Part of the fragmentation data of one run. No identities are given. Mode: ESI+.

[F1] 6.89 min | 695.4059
#m/z,Relative
211.0602,3
229.0739,9
247.0849,2
349.1693,5
350.1721,2
351.2147,3
367.1797,59
368.1830,10
369.1873,4
383.1523,2
385.1901,100
386.1916,18
387.1958,3
695.4028,5

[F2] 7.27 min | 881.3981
#m/z,Relative
407.1737,5
437.1938,71
438.1962,16
467.1945,100
468.1978,37
469.2008,6

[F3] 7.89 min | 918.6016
#m/z,Relative
296.1960,50
338.2021,43
423.2608,81
621.3983,77
720.4673,100
721.4782,55

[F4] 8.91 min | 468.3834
#m/z,Relative
221.1398,4
222.1465,3
468.3834,100

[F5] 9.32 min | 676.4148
#m/z,Relative
184.0715,5
563.3274,4
676.4136,100

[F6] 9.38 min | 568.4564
#m/z,Relative
102.0910,3
123.1158,3
293.1787,4
295.2242,100
296.2272,22
297.2278,3
311.2931,8
329.1994,4
368.3513,25
369.3542,6
568.4519,11

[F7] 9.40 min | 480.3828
#m/z,Relative
194.1171,3
233.1389,3
464.3494,2
480.3831,100

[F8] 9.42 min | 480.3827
#m/z,Relative
194.1171,4
206.1138,4
234.1442,6
480.3830,100

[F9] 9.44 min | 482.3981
#m/z,Relative
194.1198,8
206.1178,4
233.1346,4
480.3822,54
482.3969,100

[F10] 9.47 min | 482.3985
#m/z,Relative
194.1190,8
206.1189,9
443.3138,10
444.3130,5
480.3828,60
482.3982,100

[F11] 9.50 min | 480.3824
#m/z,Relative
234.1497,5
443.3130,7
480.3833,100

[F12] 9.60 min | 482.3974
#m/z,Relative
443.3119,5
480.3831,73
482.3978,100

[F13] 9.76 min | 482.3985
#m/z,Relative
194.1182,6
206.1166,9
480.3849,6
482.3987,100

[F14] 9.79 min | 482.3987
#m/z,Relative
194.1167,4
206.1168,4
480.3799,5
482.3988,100

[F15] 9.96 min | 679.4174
#m/z,Relative
677.3999,6
679.4162,100

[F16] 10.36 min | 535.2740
#m/z,Relative
433.2376,1
447.2179,2
448.2606,1
461.2324,1
462.2429,2
463.2856,5
464.2879,1
475.2510,1
476.2582,8
477.2598,3
492.2525,1
506.2310,2
507.2745,5
508.2783,2
520.2473,2
521.2506,1
535.2736,100

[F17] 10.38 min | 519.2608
#m/z,Relative
363.1714,8
364.1761,6
479.3154,6
516.3936,4
519.2609,100

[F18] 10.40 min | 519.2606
#m/z,Relative
518.3982,6
519.2604,100
519.4131,6

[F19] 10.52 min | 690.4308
#m/z,Relative
292.2278,13
576.3680,8
690.4290,100

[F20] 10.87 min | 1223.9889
#m/z,Relative
401.3403,8
402.3448,4
423.3231,100
424.3270,33
425.3286,7
441.3331,42
442.3351,13
443.3381,3
464.3528,2
638.9938,2
823.6554,10
824.6603,5

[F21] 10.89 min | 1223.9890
#m/z,Relative
401.3394,9
423.3241,100
424.3268,31
425.3279,9
441.3334,53
442.3359,15
443.3348,3
823.6465,7
824.6596,5

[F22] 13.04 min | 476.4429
#m/z,Relative
238.2157,5
254.2833,19
280.2622,59
462.4660,100
476.4429,17

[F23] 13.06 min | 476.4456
#m/z,Relative
127.1116,5
222.2196,5
224.2365,7
240.2322,16
241.2341,3
254.2848,24
280.2630,59
281.2653,4
322.3071,4
462.4658,100
476.4455,14

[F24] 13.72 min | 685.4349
#m/z,Relative
553.3304,4
685.4348,100

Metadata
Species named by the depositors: Homo sapiens
Mass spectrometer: maXis
Project: Mattress Dust
Repository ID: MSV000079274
